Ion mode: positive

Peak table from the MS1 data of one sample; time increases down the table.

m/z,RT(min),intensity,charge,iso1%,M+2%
140.992,13.84,6.5e1,-,-,-
595.467,13.84,5.7e1,-,-,-
145.955,13.85,5.2e1,-,-,-
598.406,13.85,4.7e1,-,-,-
672.415,13.86,7.0e1,-,-,-
383.259,13.86,7.0e1,-,-,-
280.263,13.86,6.4e1,-,-,-
760.446,13.86,6.2e1,-,-,-
147.935,13.87,9.6e1,-,-,-
754.474,13.87,8.0e1,-,-,-
605.373,13.88,6.4e1,-,-,-
415.193,13.88,6.1e1,-,-,-
658.297,13.89,8.0e1,-,-,-
634.416,13.89,1.2e2,-,-,-
184.985,13.89,8.3e1,-,-,-
731.378,13.89,6.7e1,-,-,-
317.207,13.89,6.1e1,-,-,-
799.463,13.89,5.5e1,-,-,-
140.973,13.89,4.1e1,-,-,-
754.484,13.90,1.0e2,-,-,-
775.423,13.90,6.9e1,-,-,-
513.747,13.90,4.8e1,-,-,-
764.412,13.90,4.7e1,-,-,-
619.424,13.90,3.9e1,-,-,-
819.463,13.91,6.6e1,-,-,-
737.329,13.91,5.7e1,-,-,-
418.700,13.91,5.2e1,-,-,-
704.287,13.91,4.5e1,-,-,-
814.489,13.91,4.1e1,-,-,-
317.211,13.92,4.9e1,-,-,-
497.302,13.93,6.4e1,-,-,-
861.480,13.93,4.3e1,-,-,-
782.507,13.94,4.6e1,-,-,-
670.294,13.94,1.2e2,-,-,-
557.387,13.94,1.2e2,1,42,-
687.290,13.94,1.1e2,-,-,-
703.292,13.94,1.0e2,1,49,-
532.375,13.95,9.4e1,-,-,-
710.445,13.95,6.9e1,-,-,-
653.279,13.95,6.0e1,-,-,-
